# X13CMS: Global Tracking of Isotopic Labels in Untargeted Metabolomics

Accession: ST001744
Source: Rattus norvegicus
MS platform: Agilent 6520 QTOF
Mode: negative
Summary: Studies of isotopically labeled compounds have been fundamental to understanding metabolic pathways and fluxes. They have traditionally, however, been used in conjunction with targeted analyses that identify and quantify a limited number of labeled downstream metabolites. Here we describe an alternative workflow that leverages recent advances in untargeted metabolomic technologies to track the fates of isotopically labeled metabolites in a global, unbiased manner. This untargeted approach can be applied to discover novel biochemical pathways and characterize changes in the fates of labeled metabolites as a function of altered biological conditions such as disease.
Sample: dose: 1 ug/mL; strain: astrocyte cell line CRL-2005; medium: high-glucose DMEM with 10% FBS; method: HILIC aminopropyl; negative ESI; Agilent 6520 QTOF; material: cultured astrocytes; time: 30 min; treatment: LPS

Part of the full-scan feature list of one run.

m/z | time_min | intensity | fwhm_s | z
221.082 | 4.99 | 4.0e3 | 21 | -
216.035 | 5.04 | 7.9e3 | 83 | -
277.027 | 5.04 | 5.1e3 | 48 | -
87.039 | 5.04 | 3.9e3 | 7 | -
484.174 | 5.10 | 2.5e3 | 33 | -
407.272 | 5.12 | 2.8e3 | 29 | -
649.173 | 5.13 | 3.0e3 | 35 | -
339.194 | 5.13 | 2.6e3 | 18 | -
382.106 | 5.13 | 2.5e3 | 26 | -
228.202 | 5.15 | 7.2e3 | 31 | -
165.018 | 5.17 | 2.7e3 | 38 | -
251.096 | 5.18 | 2.5e3 | 51 | -
129.054 | 5.20 | 7.9e3 | 27 | -
156.064 | 5.20 | 4.2e3 | 27 | -
277.120 | 5.20 | 2.2e3 | 26 | -
668.217 | 5.21 | 4.2e3 | 36 | -
257.062 | 5.21 | 4.2e3 | 55 | -
269.237 | 5.23 | 4.4e3 | 7 | -
282.019 | 5.23 | 3.4e3 | 29 | -
225.183 | 5.23 | 3.3e3 | 39 | -
171.026 | 5.26 | 6.0e3 | 80 | -
172.962 | 5.26 | 5.0e3 | 8 | -
108.022 | 5.31 | 4.7e3 | 20 | -
202.064 | 5.31 | 3.1e3 | 20 | -
294.106 | 5.31 | 2.5e3 | 8 | -
154.019 | 5.31 | 2.4e3 | 55 | -
158.118 | 5.34 | 2.3e3 | 179 | -
233.060 | 5.37 | 2.5e3 | 12 | -
172.956 | 5.38 | 4.9e3 | 22 | -
212.076 | 5.38 | 2.3e3 | 14 | -
629.205 | 5.40 | 6.6e3 | 50 | -
509.283 | 5.40 | 6.4e3 | 49 | -
87.041 | 5.40 | 3.6e3 | 14 | -
135.972 | 5.40 | 2.3e3 | 7 | -
172.984 | 5.42 | 3.9e3 | 19 | -
510.266 | 5.42 | 2.5e3 | 12 | -
176.090 | 5.43 | 7.0e3 | 65 | -
213.183 | 5.48 | 5.8e3 | 38 | -
450.157 | 5.48 | 3.7e3 | 26 | -
441.168 | 5.48 | 3.5e3 | 63 | -
57.976 | 5.49 | 7.5e3 | 17 | -
269.132 | 5.49 | 5.8e3 | 54 | -
630.210 | 5.49 | 2.2e3 | 26 | -
377.087 | 5.51 | 2.3e3 | 57 | -
245.028 | 5.52 | 4.0e3 | 11 | -
199.042 | 5.54 | 3.8e3 | 27 | -
119.975 | 5.54 | 3.6e3 | 22 | -
333.089 | 5.54 | 3.0e3 | 25 | -
294.103 | 5.56 | 2.5e3 | 8 | -
144.101 | 5.57 | 7.7e3 | 78 | -
385.079 | 5.57 | 2.3e3 | 20 | -
194.055 | 5.62 | 2.4e3 | 48 | -
483.268 | 5.62 | 2.2e3 | 22 | -
160.060 | 5.63 | 2.6e3 | 62 | -
210.992 | 5.65 | 4.0e3 | 24 | -
187.010 | 5.67 | 2.7e3 | 8 | -
194.987 | 5.68 | 2.9e3 | 78 | -
262.063 | 5.68 | 2.2e3 | 21 | -
244.064 | 5.70 | 8.9e3 | 26 | -
383.112 | 5.71 | 4.1e3 | 21 | -
203.052 | 5.73 | 8.1e3 | 30 | -
142.049 | 5.76 | 7.0e3 | 68 | -
219.043 | 5.76 | 4.8e3 | 25 | -
75.009 | 5.76 | 2.9e3 | 65 | -
245.040 | 5.78 | 4.0e3 | 10 | -
861.539 | 5.78 | 2.8e3 | 127 | -
402.156 | 5.81 | 3.8e3 | 25 | -
363.140 | 5.81 | 3.2e3 | 12 | -
437.302 | 5.82 | 3.5e3 | 36 | -
100.040 | 5.84 | 9.0e3 | 86 | -
293.048 | 5.84 | 7.2e3 | 75 | -
383.106 | 5.84 | 3.6e3 | 8 | -
199.168 | 5.87 | 8.0e3 | 30 | -
481.258 | 5.87 | 3.6e3 | 12 | -
347.105 | 5.93 | 5.0e3 | 18 | -
324.163 | 5.96 | 5.0e3 | 37 | -
84.951 | 6.10 | 8.5e3 | 18 | -
545.175 | 6.23 | 7.9e3 | 13 | -
401.072 | 6.26 | 8.1e3 | 23 | -
212.088 | 6.31 | 9.1e3 | 13 | -
73.029 | 6.37 | 8.5e3 | 45 | -
454.138 | 6.67 | 1.0e4 | 21 | -
315.078 | 6.92 | 9.6e3 | 13 | -
332.129 | 7.57 | 9.5e3 | 44 | -
169.096 | 7.98 | 9.6e3 | 5 | -
233.091 | 8.32 | 9.2e3 | 50 | -
332.130 | 8.45 | 9.0e3 | 33 | -
132.091 | 8.46 | 1.0e4 | 40 | -
401.114 | 8.56 | 6.3e3 | 29 | -
226.071 | 8.57 | 8.7e3 | 80 | -
43.020 | 8.59 | 6.2e3 | 11 | -
224.089 | 8.62 | 5.3e3 | 10 | -
342.153 | 8.67 | 4.9e3 | 8 | -
460.184 | 8.68 | 7.4e3 | 29 | -
329.092 | 8.74 | 9.2e3 | 33 | -
155.080 | 8.74 | 4.9e3 | 11 | -
230.134 | 8.76 | 6.3e3 | 33 | -
491.172 | 8.76 | 5.0e3 | 22 | -
637.208 | 8.79 | 1.0e4 | 23 | 1
389.112 | 8.79 | 8.5e3 | 30 | -
499.289 | 8.82 | 1.0e4 | 45 | 1
519.184 | 8.82 | 5.4e3 | 27 | -
510.151 | 8.82 | 5.3e3 | 23 | -
163.048 | 8.84 | 5.8e3 | 38 | -
495.172 | 8.90 | 7.3e3 | 24 | -
279.079 | 8.93 | 6.3e3 | 27 | -
459.146 | 8.96 | 4.1e3 | 15 | -
110.975 | 9.00 | 5.3e3 | 132 | -
443.199 | 9.04 | 3.1e3 | 18 | -
350.137 | 9.06 | 4.1e3 | 13 | -
153.016 | 9.06 | 3.2e3 | 6 | -
409.211 | 9.09 | 7.0e3 | 65 | -
263.136 | 9.09 | 4.2e3 | 23 | -
171.023 | 9.11 | 5.5e3 | 35 | -
293.048 | 9.12 | 3.5e3 | 20 | -
378.149 | 9.12 | 3.4e3 | 62 | -
146.081 | 9.20 | 1.0e4 | 84 | -
425.158 | 9.21 | 2.6e3 | 5 | -
247.077 | 9.23 | 7.9e3 | 87 | -
328.076 | 9.23 | 3.2e3 | 10 | -
259.070 | 9.25 | 7.7e3 | 15 | -
350.143 | 9.25 | 5.1e3 | 9 | -
382.091 | 9.25 | 4.2e3 | 74 | -
377.148 | 9.25 | 3.4e3 | 10 | -
295.160 | 9.26 | 4.2e3 | 18 | -
393.038 | 9.28 | 3.1e3 | 21 | -
436.295 | 9.28 | 2.6e3 | 12 | -
245.094 | 9.31 | 5.0e3 | 39 | -
269.141 | 9.31 | 3.9e3 | 45 | -
328.140 | 9.32 | 3.1e3 | 8 | -
559.119 | 9.32 | 2.8e3 | 16 | -
546.176 | 9.34 | 3.7e3 | 82 | -
558.116 | 9.39 | 7.1e3 | 32 | -
262.990 | 9.39 | 4.8e3 | 23 | -
330.188 | 9.40 | 6.3e3 | 44 | -
264.070 | 9.40 | 4.8e3 | 39 | -
291.003 | 9.40 | 3.0e3 | 15 | -
293.044 | 9.40 | 2.6e3 | 5 | -
262.049 | 9.43 | 5.8e3 | 85 | -
229.138 | 9.46 | 9.6e3 | 13 | -
247.162 | 9.48 | 2.5e3 | 13 | -
84.010 | 9.50 | 4.5e3 | 43 | -
268.058 | 9.50 | 3.2e3 | 58 | -
386.154 | 9.50 | 2.4e3 | 11 | -
304.130 | 9.51 | 2.7e3 | 8 | -
318.141 | 9.51 | 2.3e3 | 10 | -
204.063 | 9.54 | 5.3e3 | 84 | -
167.070 | 9.56 | 2.5e3 | 17 | -
334.100 | 9.57 | 2.9e3 | 12 | -
103.004 | 9.59 | 8.9e3 | 33 | -
306.094 | 9.62 | 1.0e4 | 92 | -
283.066 | 9.64 | 7.3e3 | 33 | -
391.133 | 9.64 | 3.8e3 | 57 | -
229.138 | 9.67 | 7.9e3 | 11 | -
343.155 | 9.67 | 2.6e3 | 8 | -
476.174 | 9.70 | 6.4e3 | 75 | -
513.156 | 9.70 | 3.1e3 | 21 | -
227.199 | 9.70 | 3.1e3 | 37 | -
348.110 | 9.71 | 5.5e3 | 94 | -
75.009 | 9.71 | 4.1e3 | 27 | -
388.135 | 9.75 | 2.5e3 | 7 | -
115.073 | 9.76 | 4.2e3 | 48 | -
338.036 | 9.78 | 4.0e3 | 62 | -
387.138 | 9.79 | 9.6e3 | 68 | -
553.173 | 9.79 | 5.2e3 | 65 | -
276.083 | 9.81 | 8.9e3 | 86 | -
377.145 | 9.81 | 4.8e3 | 59 | -
433.133 | 9.82 | 7.6e3 | 68 | -
295.154 | 9.82 | 3.2e3 | 22 | -
394.135 | 9.82 | 2.8e3 | 50 | -
445.134 | 9.84 | 5.1e3 | 68 | -
103.054 | 9.86 | 9.8e3 | 73 | -
229.135 | 9.86 | 4.9e3 | 14 | -
554.170 | 9.89 | 3.7e3 | 49 | -
350.150 | 9.90 | 8.7e3 | 62 | -
390.157 | 9.90 | 6.7e3 | 67 | -
281.146 | 9.90 | 6.4e3 | 52 | -
190.049 | 9.90 | 2.9e3 | 49 | -
372.065 | 9.92 | 3.3e3 | 5 | -
163.048 | 9.93 | 2.7e3 | 23 | -
274.054 | 9.95 | 3.2e3 | 84 | -
547.199 | 9.98 | 2.5e3 | 25 | -
157.121 | 9.98 | 2.5e3 | 6 | -
388.136 | 9.98 | 2.3e3 | 8 | -
378.143 | 10.00 | 2.8e3 | 38 | -
323.104 | 10.01 | 3.4e3 | 43 | -
395.165 | 10.03 | 3.1e3 | 22 | -
182.069 | 10.03 | 2.5e3 | 23 | -
347.125 | 10.07 | 6.5e3 | 5 | -
313.123 | 10.09 | 3.2e3 | 85 | -
334.112 | 10.09 | 2.7e3 | 7 | -
275.044 | 10.12 | 4.4e3 | 34 | -
168.059 | 10.15 | 3.3e3 | 44 | -
382.096 | 10.15 | 2.7e3 | 9 | -
504.176 | 10.15 | 2.3e3 | 13 | -
171.135 | 10.18 | 3.5e3 | 27 | -
391.133 | 10.18 | 2.3e3 | 8 | -
209.068 | 10.20 | 2.6e3 | 177 | -
337.106 | 10.25 | 2.3e3 | 7 | -
352.064 | 10.28 | 8.4e3 | 43 | -
